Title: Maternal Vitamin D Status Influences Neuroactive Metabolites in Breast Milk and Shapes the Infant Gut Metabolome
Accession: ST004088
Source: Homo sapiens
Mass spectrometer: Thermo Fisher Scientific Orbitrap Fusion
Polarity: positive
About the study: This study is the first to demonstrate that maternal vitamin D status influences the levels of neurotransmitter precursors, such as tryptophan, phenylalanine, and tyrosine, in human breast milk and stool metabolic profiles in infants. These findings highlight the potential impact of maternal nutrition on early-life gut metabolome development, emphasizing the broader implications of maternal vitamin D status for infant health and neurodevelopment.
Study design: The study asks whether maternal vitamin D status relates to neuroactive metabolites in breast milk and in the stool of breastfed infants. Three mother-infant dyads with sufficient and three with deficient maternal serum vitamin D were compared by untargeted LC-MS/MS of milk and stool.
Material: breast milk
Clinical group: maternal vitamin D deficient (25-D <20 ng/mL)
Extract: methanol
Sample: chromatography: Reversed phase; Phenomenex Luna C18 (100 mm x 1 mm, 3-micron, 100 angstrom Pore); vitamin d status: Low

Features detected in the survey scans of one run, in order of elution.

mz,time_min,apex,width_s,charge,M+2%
228.9754,1.08,1.9e4,8,-,-
142.9912,1.08,1.8e4,8,-,-
161.9696,1.09,7.4e4,9,-,-
143.9590,1.09,5.4e4,8,-,-
118.9674,1.09,4.2e4,8,-,-
156.9907,1.09,2.9e4,9,-,-
111.0203,1.09,2.3e4,8,-,-
145.9544,1.09,2.1e4,7,-,-
133.9747,1.09,2.0e4,8,-,-
140.9957,1.10,3.8e4,10,-,-
100.5101,1.10,2.7e4,9,-,-
188.9786,1.11,1.3e4,11,-,-
163.9650,1.12,2.9e4,10,-,-
356.1365,1.12,1.4e4,10,-,-
371.3486,1.13,1.4e4,10,-,-
371.2792,1.15,1.3e4,8,-,-
372.3036,1.16,2.1e4,4,-,-
371.4014,1.19,1.5e4,16,-,-
371.3006,1.20,8.7e4,12,-,-
371.3687,1.22,2.4e4,2,-,-
371.2678,1.22,1.7e4,6,-,-
371.2262,1.22,1.4e4,16,-,-
130.9665,1.31,1.2e4,10,-,-
255.9389,1.32,3.6e4,8,-,-
439.2899,1.34,4.1e4,11,-,-
195.0251,1.34,2.9e4,11,-,-
153.0328,1.34,1.0e5,11,-,-
146.0298,1.34,6.5e4,11,1,19
120.9809,1.34,5.2e4,11,-,-
141.0509,1.34,3.8e4,9,-,-
225.6482,1.34,2.3e4,8,-,-
172.0091,1.34,1.9e4,12,-,-
161.0295,1.34,1.6e4,11,-,-
271.9164,1.34,1.6e4,10,-,-
177.0071,1.34,1.5e4,8,-,-
129.9791,1.34,1.2e4,11,-,-
111.0121,1.34,1.2e4,9,-,-
210.0611,1.35,1.5e4,9,-,-
182.1101,1.35,1.3e4,8,-,-
118.0350,1.36,4.2e4,11,-,-
223.9889,1.36,4.2e4,8,1,30
218.9836,1.36,2.9e4,10,-,-
265.0155,1.36,2.4e4,8,-,-
371.3498,1.36,1.4e4,10,-,-
440.2926,1.36,1.2e4,12,-,-
241.9996,1.37,6.7e4,8,1,32
171.9917,1.37,5.8e4,10,-,-
124.0412,1.37,4.5e4,9,-,-
101.0252,1.37,4.0e4,10,-,-
322.1862,1.37,3.8e4,9,-,-
238.1727,1.37,3.5e4,11,2,-
107.0009,1.37,3.0e4,10,-,-
174.0247,1.37,2.8e4,11,-,-
272.9416,1.37,2.3e4,9,-,-
338.1638,1.37,1.9e4,9,-,-
455.2675,1.37,1.8e4,10,-,-
152.0360,1.37,9.3e4,10,1,-
371.3003,1.37,6.5e4,2,-,-
246.1614,1.37,3.6e4,8,-,-
116.0020,1.37,2.5e4,11,-,-
134.9958,1.37,2.2e4,10,-,-
139.0179,1.37,2.0e4,9,-,-
169.0458,1.37,1.9e4,11,-,-
257.9771,1.37,1.3e4,11,-,-
239.9665,1.39,5.5e4,10,1,14
211.0026,1.39,1.5e4,11,-,-
148.9758,1.39,4.7e4,11,-,-
106.0042,1.39,2.2e4,11,-,-
133.9990,1.39,1.6e4,10,-,-
157.1700,1.40,1.8e4,12,-,-
216.9506,1.41,3.9e4,10,-,-
255.9441,1.41,1.8e4,8,-,-
130.0863,1.42,3.8e4,23,-,-
232.9281,1.42,1.8e4,8,-,-
146.1652,1.42,1.8e4,8,-,-
203.2230,1.45,2.9e4,8,-,-
342.1394,1.46,3.4e4,18,-,-
282.9011,1.46,1.5e4,7,-,-
366.8626,1.46,1.4e4,7,-,-
147.1128,1.46,4.8e4,17,-,-
322.8640,1.46,1.9e4,8,-,-
394.3005,1.47,8.9e4,14,1,-
320.8661,1.47,5.3e4,8,-,-
236.9048,1.47,4.4e4,8,-,-
336.8434,1.47,3.7e4,8,-,-
201.0888,1.47,2.1e4,12,-,-
420.8041,1.47,1.3e4,8,-,-
252.8823,1.48,2.3e4,7,-,-
345.1676,1.48,1.5e4,11,-,-
457.2710,1.48,1.2e4,10,-,-
124.9227,1.49,2.4e4,9,-,-
404.8282,1.49,1.4e4,9,-,-
288.9183,1.49,1.4e4,7,-,-
488.7902,1.49,1.3e4,8,-,-
238.9027,1.49,1.2e4,7,-,-
304.8921,1.50,3.7e4,8,-,-
297.1462,1.50,2.1e4,12,-,-
472.8150,1.50,2.0e4,8,-,-
189.0524,1.50,1.8e4,12,-,-
320.8703,1.50,1.6e4,8,-,-
456.8410,1.50,1.3e4,8,-,-
429.2397,1.50,4.4e4,12,1,-
465.3334,1.50,2.0e4,11,-,-
388.8536,1.50,1.9e4,7,-,-
206.8859,1.51,8.5e4,8,-,-
190.9119,1.51,5.5e4,8,-,-
258.8993,1.51,4.7e4,8,-,-
358.8347,1.51,4.6e4,7,-,-
233.0785,1.51,3.9e4,12,-,-
110.0714,1.51,3.3e4,15,-,-
442.7955,1.51,3.0e4,7,-,-
510.7828,1.51,2.9e4,8,-,-
276.8713,1.51,2.7e4,8,-,-
526.7567,1.51,2.6e4,6,-,-
426.8216,1.51,2.5e4,8,-,-
188.8963,1.51,2.2e4,8,-,-
342.8607,1.51,2.2e4,8,-,-
208.8840,1.51,2.0e4,9,-,-
494.8087,1.51,1.4e4,9,-,-
242.9254,1.51,1.4e4,8,-,-
458.7695,1.51,1.4e4,8,-,-
176.1223,1.51,1.3e4,14,-,-
594.7436,1.51,1.2e4,8,-,-
374.8081,1.51,1.2e4,8,-,-
292.8452,1.52,4.1e4,9,-,-
410.8477,1.52,1.6e4,8,-,-
204.8702,1.53,2.6e4,8,-,-
542.7304,1.53,1.4e4,6,-,-
364.9642,1.53,1.4e4,12,-,-
366.9611,1.53,1.3e4,11,-,-
352.8159,1.53,1.2e4,9,-,-
371.3289,1.54,7.8e4,14,-,-
351.0993,1.54,1.6e4,12,-,-
202.0665,1.54,1.3e4,9,-,-
200.0684,1.55,9.0e4,9,-,-
170.0924,1.55,5.1e4,17,-,-
372.3012,1.55,1.4e4,9,-,-
152.0221,1.56,1.9e4,8,-,-
184.0944,1.56,1.7e4,8,-,-
166.9144,1.56,1.6e4,10,-,-
371.2996,1.58,5.8e4,6,-,-
371.3508,1.59,1.2e4,4,-,-
298.0525,1.61,2.9e4,10,-,-
173.0808,1.61,1.3e4,9,-,-
371.3006,1.62,8.3e4,3,1,-
146.1176,1.64,1.7e4,10,-,-
519.6619,1.64,2.9e4,5,-,-
527.6480,1.65,3.8e4,5,2,-
465.0402,1.65,1.8e4,3,-,-
243.0269,1.65,1.5e4,7,-,-
511.6732,1.66,5.0e4,4,2,-
427.0754,1.66,2.6e4,4,-,-
381.0612,1.66,1.9e4,6,-,-
449.0663,1.66,1.8e4,4,-,-
411.0980,1.67,4.5e4,5,1,-
281.0706,1.67,2.3e4,5,-,-
520.1637,1.67,1.7e4,4,-,-
183.0501,1.67,8.3e4,6,-,-
191.0389,1.67,7.1e4,7,2,-
192.0554,1.67,3.8e4,4,-,-
273.0817,1.67,2.9e4,3,-,-
106.0500,1.67,2.4e4,8,-,-
289.0567,1.67,1.7e4,6,-,-
204.5621,1.67,1.5e4,6,-,-
373.0801,1.67,1.2e4,8,-,-
203.5634,1.68,1.1e5,5,2,-
210.5330,1.68,8.9e4,9,2,-
174.0448,1.68,6.3e4,5,2,-
200.0442,1.68,6.3e4,6,-,-
182.0336,1.68,3.6e4,7,-,-
396.0346,1.68,3.0e4,7,1,-
221.5362,1.68,2.5e4,7,-,-
194.5581,1.68,1.7e4,6,-,-
527.1365,1.68,1.4e4,6,-,-
133.0608,1.68,1.4e4,8,-,-
211.5521,1.69,1.2e5,6,2,-
442.0399,1.69,7.9e4,7,-,-
220.5385,1.69,5.7e4,7,-,-
355.1068,1.69,3.9e4,5,2,-
460.3627,1.69,3.3e4,12,1,-
506.0932,1.69,1.9e4,4,-,-
367.0816,1.69,1.6e4,9,-,-
498.1923,1.69,1.5e4,5,-,-
372.1005,1.69,1.2e4,16,-,-
184.0489,1.69,1.2e4,6,-,-
533.1543,1.70,1.0e5,6,2,-
190.0198,1.70,3.6e4,9,-,-
219.5383,1.70,3.1e4,8,-,-
583.1463,1.70,2.6e4,7,-,-
206.0553,1.70,2.5e4,7,-,-
199.0250,1.70,2.3e4,8,-,-
280.0920,1.70,1.8e4,7,-,-
290.5582,1.70,1.4e4,3,-,-
441.0524,1.70,1.4e4,4,-,-
371.5851,1.71,4.7e4,9,-,-
379.0634,1.71,3.0e4,6,-,-
638.1807,1.71,1.2e4,4,-,-
222.0292,1.72,1.0e5,7,-,-
120.0655,1.72,7.1e4,11,-,-
296.0659,1.72,6.4e4,7,-,-
